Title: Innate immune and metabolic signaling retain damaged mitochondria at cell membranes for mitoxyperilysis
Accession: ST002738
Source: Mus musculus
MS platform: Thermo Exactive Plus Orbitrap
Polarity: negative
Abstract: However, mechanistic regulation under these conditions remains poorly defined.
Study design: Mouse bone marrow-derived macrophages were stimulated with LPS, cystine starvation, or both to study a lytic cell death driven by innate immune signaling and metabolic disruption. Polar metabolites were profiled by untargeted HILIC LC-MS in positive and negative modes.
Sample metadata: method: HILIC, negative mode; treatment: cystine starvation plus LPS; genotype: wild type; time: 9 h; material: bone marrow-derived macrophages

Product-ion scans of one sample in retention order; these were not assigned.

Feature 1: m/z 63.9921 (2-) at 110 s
strong (>30%): 63.992
weak (<5%): 63.962

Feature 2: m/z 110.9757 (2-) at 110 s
strong (>30%): 110.976
medium (5-30%): 79.957
weak (<5%): 128.111 118.298 116.391 99.830 95.952 89.465 85.307 79.078 74.878 69.393 53.446

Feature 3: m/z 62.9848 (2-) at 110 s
strong (>30%): 62.992 62.985

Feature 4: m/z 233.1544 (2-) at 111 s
strong (>30%): 233.155
medium (5-30%): 201.608 199.896 186.038 178.889 176.029 139.776 134.539 121.288 91.634 91.631
weak (<5%): 62.867 55.069

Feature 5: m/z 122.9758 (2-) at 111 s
strong (>30%): 122.976 94.981 79.957
medium (5-30%): 144.691 107.747 100.781 98.861 91.635 91.632 75.543 70.218 66.618 57.284 57.206

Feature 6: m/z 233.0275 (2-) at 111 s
strong (>30%): 233.028
medium (5-30%): 240.251 131.824
weak (<5%): 108.881 78.713 73.430 70.525

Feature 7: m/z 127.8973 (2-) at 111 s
strong (>30%): 127.897
medium (5-30%): 107.311 98.268 89.431 80.624
weak (<5%): 78.377 62.175 58.152 55.907 52.905

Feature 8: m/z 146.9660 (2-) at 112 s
strong (>30%): 61.988
weak (<5%): 146.966

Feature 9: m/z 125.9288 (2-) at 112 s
strong (>30%): 125.929
weak (<5%): 141.218 120.845 104.865 90.854 82.180 82.015 73.123 63.637 61.010 56.289 54.714

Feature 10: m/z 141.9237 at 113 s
strong (>30%): 109.934 99.926
medium (5-30%): 141.924
weak (<5%): 77.941

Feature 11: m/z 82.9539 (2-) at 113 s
strong (>30%): 82.954
weak (<5%): 103.282 100.208 96.935 91.632 89.153 87.067 72.473 66.959 65.432 62.570 59.082 51.591

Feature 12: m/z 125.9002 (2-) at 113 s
strong (>30%): 125.900
weak (<5%): 110.495 106.594 99.230 89.705 86.229 80.068 73.032 66.680 66.411 63.820 53.626 53.446 50.833

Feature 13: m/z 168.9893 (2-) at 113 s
strong (>30%): 168.990
medium (5-30%): 139.786 138.705 138.546 131.860 120.389 119.262 110.464 108.076 99.583 91.632 67.377 60.000 55.157

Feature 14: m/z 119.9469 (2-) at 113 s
strong (>30%): 61.988
medium (5-30%): 119.947 79.957
weak (<5%): 127.528 111.186 103.327 103.280 77.890 76.580 61.151 60.172 57.111 56.992 56.380

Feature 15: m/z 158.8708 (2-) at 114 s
strong (>30%): 123.902
medium (5-30%): 128.847 91.632 77.141 55.526
weak (<5%): 120.070 114.802 79.342 67.289 66.000 62.251 59.898 59.470 58.073

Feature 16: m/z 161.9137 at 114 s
strong (>30%): 115.921
medium (5-30%): 161.914 160.209 152.126

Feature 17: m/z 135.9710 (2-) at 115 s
strong (>30%): 135.971
medium (5-30%): 80.965
weak (<5%): 121.117 109.942 105.960

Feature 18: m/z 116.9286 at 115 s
strong (>30%): 116.929
medium (5-30%): 99.926

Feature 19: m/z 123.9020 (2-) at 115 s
strong (>30%): 123.902
weak (<5%): 109.738 100.301 99.803 97.538 95.309 86.607 80.671 78.264 70.435 67.341 66.749 64.858 58.201

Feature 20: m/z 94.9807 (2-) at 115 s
strong (>30%): 94.981
medium (5-30%): 79.957
weak (<5%): 112.605 103.288 91.634 84.621 74.487 67.030 58.554 57.806 55.674 54.941 51.331

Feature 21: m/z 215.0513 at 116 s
strong (>30%): 215.052
weak (<5%): 109.106 104.140 85.926 76.921 51.072

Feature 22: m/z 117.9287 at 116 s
strong (>30%): 117.929
medium (5-30%): 100.926
weak (<5%): 106.934 78.039

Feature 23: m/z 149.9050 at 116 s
strong (>30%): 114.936
medium (5-30%): 118.240 115.824 110.415 107.651 103.504 82.855 72.165 58.729 55.105 53.239 52.141 50.502

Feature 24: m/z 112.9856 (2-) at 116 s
strong (>30%): 68.995
medium (5-30%): 109.306 100.144 100.124 91.633 80.206 72.172 71.127 67.934 65.390 59.082

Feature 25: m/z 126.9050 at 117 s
strong (>30%): 126.905
medium (5-30%): 91.634 90.431 75.130 71.236 66.949 65.759 56.577 55.797 54.400

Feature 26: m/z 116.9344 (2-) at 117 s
strong (>30%): 116.935
medium (5-30%): 99.926
weak (<5%): 73.029

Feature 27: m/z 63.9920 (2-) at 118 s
strong (>30%): 63.992
weak (<5%): 63.962

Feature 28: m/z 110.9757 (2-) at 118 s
strong (>30%): 110.976
medium (5-30%): 79.957
weak (<5%): 127.101 95.952 95.935 91.633 87.406 82.471 82.353 80.965 75.945 69.446 66.529 61.870

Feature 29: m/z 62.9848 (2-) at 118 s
strong (>30%): 62.985
weak (<5%): 79.220

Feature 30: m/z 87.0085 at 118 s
strong (>30%): 87.009 54.021 52.976

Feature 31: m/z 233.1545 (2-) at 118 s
strong (>30%): 233.155
medium (5-30%): 213.609 205.548 186.539 132.849
weak (<5%): 144.174 123.430 114.983 109.584 91.047 70.488 67.694 57.767 53.805

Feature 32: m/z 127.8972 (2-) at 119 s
strong (>30%): 127.897
medium (5-30%): 140.003 137.951 123.773 101.197 92.631 91.633 84.417 81.516 69.025 67.266 67.185 63.303 60.054

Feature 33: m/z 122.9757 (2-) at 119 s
strong (>30%): 122.976 94.981 79.957
medium (5-30%): 134.666 117.739 113.671 102.416 87.231 80.713 65.488 64.006 62.768 61.052 53.298

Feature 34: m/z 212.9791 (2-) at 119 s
strong (>30%): 189.988 184.437 168.989 168.459 152.526 143.696 131.810 129.583 121.464 67.399 64.006 59.521 58.678 58.033

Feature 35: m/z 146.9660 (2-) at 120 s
strong (>30%): 61.988
weak (<5%): 146.966

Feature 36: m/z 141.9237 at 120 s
strong (>30%): 141.924 109.934 99.926
medium (5-30%): 94.055

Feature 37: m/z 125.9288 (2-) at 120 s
strong (>30%): 125.929
weak (<5%): 135.284 131.292 130.980 123.879 120.941 120.202 106.403 92.211 88.597 87.026 73.471 69.051 67.926

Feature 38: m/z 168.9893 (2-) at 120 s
strong (>30%): 168.990
medium (5-30%): 183.258 180.683 172.938 161.060 137.976 130.468 116.737 113.656 101.291 73.342 66.631 63.901 54.264

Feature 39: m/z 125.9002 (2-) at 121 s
strong (>30%): 125.900
weak (<5%): 136.109 120.782 110.812 100.492 99.868 96.636 96.467 96.195 82.030 79.957 67.034 66.800 60.625

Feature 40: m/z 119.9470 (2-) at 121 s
strong (>30%): 61.988
medium (5-30%): 79.957
weak (<5%): 124.051 98.986 97.526 64.930 64.035 63.153 60.564 58.057

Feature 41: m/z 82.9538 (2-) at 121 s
strong (>30%): 82.954
weak (<5%): 102.976 91.632 76.416 73.653 71.084 70.290 69.740 66.970 66.959 65.267 60.335 57.152 51.557

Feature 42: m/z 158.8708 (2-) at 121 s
strong (>30%): 123.902
medium (5-30%): 158.871
weak (<5%): 173.743 152.872 151.320 124.906 122.377 116.929 95.497 90.648 87.563 70.386 60.185 53.759

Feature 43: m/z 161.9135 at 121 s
strong (>30%): 161.914 115.921
medium (5-30%): 94.096 87.897

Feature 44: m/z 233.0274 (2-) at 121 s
strong (>30%): 233.027
medium (5-30%): 230.075 172.889 161.505 148.310 148.062 146.952 141.002 130.849 125.936 106.469 86.161 74.323 70.213

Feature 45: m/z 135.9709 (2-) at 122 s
strong (>30%): 135.971
medium (5-30%): 80.965
weak (<5%): 109.942 108.178 105.961 83.357 79.957

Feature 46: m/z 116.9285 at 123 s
strong (>30%): 116.929
medium (5-30%): 99.926
weak (<5%): 73.029

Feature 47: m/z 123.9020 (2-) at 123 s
strong (>30%): 123.902
weak (<5%): 142.586 138.580 134.989 103.639 102.826 97.949 97.395 91.313 83.823 78.969 65.906 59.990 57.379

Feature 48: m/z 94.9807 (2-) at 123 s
strong (>30%): 94.981
medium (5-30%): 79.957
weak (<5%): 98.440 96.681 91.634 79.427 67.030 57.101

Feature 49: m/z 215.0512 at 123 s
strong (>30%): 215.051
weak (<5%): 207.961 193.985 183.872 181.804 155.955 149.186 81.046 68.960

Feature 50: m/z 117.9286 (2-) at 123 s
strong (>30%): 117.929
medium (5-30%): 100.926 91.633
weak (<5%): 111.303 78.395 69.607 69.520 68.673 66.159 65.902 60.370 59.952 59.402 53.540

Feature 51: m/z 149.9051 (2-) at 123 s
strong (>30%): 114.936
medium (5-30%): 158.927 153.670 141.666 138.369 130.234 127.998 105.955 105.787 98.866 91.385 91.275 87.791 59.830

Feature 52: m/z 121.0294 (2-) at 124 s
strong (>30%): 121.029
medium (5-30%): 137.743
weak (<5%): 117.036 92.579 89.135 79.849 78.331 70.107 62.063 60.414 60.155 57.770 53.006

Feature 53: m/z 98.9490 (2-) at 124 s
strong (>30%): 98.949
weak (<5%): 106.176 87.451 82.875 81.917 76.516 74.971 72.223 54.790 54.262 53.090 52.661

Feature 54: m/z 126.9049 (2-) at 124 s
strong (>30%): 126.905
medium (5-30%): 130.142 128.429 99.419 91.634
weak (<5%): 84.639 75.646 72.434 65.816 65.220 63.169 60.522 57.147

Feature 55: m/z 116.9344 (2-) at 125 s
strong (>30%): 116.934
medium (5-30%): 99.926

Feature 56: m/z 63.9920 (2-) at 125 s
strong (>30%): 63.992
weak (<5%): 54.345

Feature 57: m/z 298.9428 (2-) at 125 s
strong (>30%): 298.943
medium (5-30%): 79.957
weak (<5%): 98.956 82.961

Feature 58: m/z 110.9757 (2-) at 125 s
strong (>30%): 110.976
medium (5-30%): 79.957
weak (<5%): 126.078 124.946 122.291 115.120 102.662 95.952 95.935 91.633 89.109 80.965 69.363 62.394

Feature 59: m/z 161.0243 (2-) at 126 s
strong (>30%): 161.025
medium (5-30%): 125.900 123.902 117.035
weak (<5%): 176.139 141.088 134.567 130.532 120.020 91.648 85.096 74.469 73.017 63.260

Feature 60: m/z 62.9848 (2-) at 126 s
strong (>30%): 62.992 62.985

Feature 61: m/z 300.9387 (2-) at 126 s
strong (>30%): 300.938
medium (5-30%): 81.953
weak (<5%): 318.619 189.109 174.020 100.951

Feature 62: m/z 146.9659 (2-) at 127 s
strong (>30%): 61.988
weak (<5%): 146.966

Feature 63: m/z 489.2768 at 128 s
strong (>30%): 283.110

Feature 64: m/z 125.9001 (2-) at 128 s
strong (>30%): 125.900
weak (<5%): 133.057 108.180 107.047 91.633 79.342 77.748 73.788 67.214 66.773 66.521 57.806 56.046 56.044

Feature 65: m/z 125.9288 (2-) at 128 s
strong (>30%): 125.929
medium (5-30%): 120.729 104.348 103.746 98.461 98.232 72.356 66.331 62.039 59.323 59.245 58.071 57.517 50.646

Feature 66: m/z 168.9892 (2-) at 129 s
strong (>30%): 168.989
medium (5-30%): 184.294 175.812 156.612 137.731 128.860 111.371 108.940 107.981 104.206 85.271 85.113 71.908 67.451

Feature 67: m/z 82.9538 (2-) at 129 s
strong (>30%): 82.954
weak (<5%): 98.295 79.432 73.327 66.959 54.352 50.702

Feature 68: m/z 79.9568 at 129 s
strong (>30%): 79.957
medium (5-30%): 77.699 75.830 57.275 55.584 52.141

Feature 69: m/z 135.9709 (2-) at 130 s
strong (>30%): 135.971
medium (5-30%): 80.965
weak (<5%): 109.942 105.960 79.957

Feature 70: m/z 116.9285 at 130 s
strong (>30%): 116.929
medium (5-30%): 99.926

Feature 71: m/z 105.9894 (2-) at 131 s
strong (>30%): 59.996
medium (5-30%): 105.989
weak (<5%): 110.047 91.633

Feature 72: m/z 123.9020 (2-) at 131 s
strong (>30%): 123.902
weak (<5%): 143.611 131.170 121.789 120.682 118.939 110.833 110.229 94.025 77.451 68.131 66.770 61.073 52.433

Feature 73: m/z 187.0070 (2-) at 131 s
strong (>30%): 187.007 107.050
medium (5-30%): 80.965 79.957

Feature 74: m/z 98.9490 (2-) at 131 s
strong (>30%): 98.949
weak (<5%): 104.986 103.549 103.205 100.886 88.546 86.903 85.331 72.583 69.921 69.766 68.889 60.951 50.816

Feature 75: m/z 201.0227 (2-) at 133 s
strong (>30%): 201.023 121.066
medium (5-30%): 121.030 80.965 79.957
weak (<5%): 211.141 198.063 185.141 181.194 132.922 129.719 126.227 86.188 75.774

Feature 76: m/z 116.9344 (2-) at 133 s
strong (>30%): 116.934 99.926
weak (<5%): 73.029

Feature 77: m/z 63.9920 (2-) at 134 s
strong (>30%): 63.992
weak (<5%): 63.962

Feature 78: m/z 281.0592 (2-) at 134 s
strong (>30%): 281.059 79.957
medium (5-30%): 260.946 241.081 96.960
weak (<5%): 245.353 241.582 229.090 224.405 219.306 199.825 170.346 160.739 89.484

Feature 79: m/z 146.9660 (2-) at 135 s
strong (>30%): 61.988
medium (5-30%): 68.995
weak (<5%): 146.966 134.377 128.979 126.660 75.403

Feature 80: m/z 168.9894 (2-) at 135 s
strong (>30%): 168.990
weak (<5%): 163.277 162.053 120.715 103.931 91.633 91.089 85.508 81.958 70.176 68.060 67.598 59.626 58.009

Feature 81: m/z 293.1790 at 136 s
strong (>30%): 293.179 96.960

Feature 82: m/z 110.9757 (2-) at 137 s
strong (>30%): 110.976
medium (5-30%): 79.957
weak (<5%): 122.807 102.479 95.935 67.467 66.858 59.832 53.323 52.889 52.388

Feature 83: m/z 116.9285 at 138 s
strong (>30%): 116.929
medium (5-30%): 99.926

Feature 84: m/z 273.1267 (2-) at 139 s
strong (>30%): 449.294 273.127 96.960
medium (5-30%): 450.298
weak (<5%): 538.101 393.268 152.986

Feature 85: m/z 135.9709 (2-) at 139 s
strong (>30%): 135.971
medium (5-30%): 109.942 80.965
weak (<5%): 131.320 128.149 126.179 124.698 95.965 88.239 87.711 77.803 63.992 60.324 52.553

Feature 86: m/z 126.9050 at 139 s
strong (>30%): 126.905
weak (<5%): 126.929

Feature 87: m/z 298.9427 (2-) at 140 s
strong (>30%): 298.943
weak (<5%): 224.960 221.114 204.221 170.910 168.756 166.056 158.187 91.632 88.843 79.957 68.708 60.799 53.664

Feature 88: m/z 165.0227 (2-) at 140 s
strong (>30%): 165.023 96.960
medium (5-30%): 95.952
weak (<5%): 79.957

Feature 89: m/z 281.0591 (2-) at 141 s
strong (>30%): 281.059 96.960
medium (5-30%): 241.081 79.957
weak (<5%): 482.161 412.508 341.770 250.766 212.056 160.914 145.146 95.952 91.634 91.632

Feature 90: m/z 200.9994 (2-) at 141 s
strong (>30%): 165.023 121.066
medium (5-30%): 96.960 79.957
weak (<5%): 224.319 219.794 175.053 145.091 141.584 121.197 121.030 82.540 76.797 61.578

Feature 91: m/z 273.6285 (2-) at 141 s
strong (>30%): 449.295 96.960
medium (5-30%): 450.298 273.629
weak (<5%): 393.268 338.167 152.986 98.956 79.957
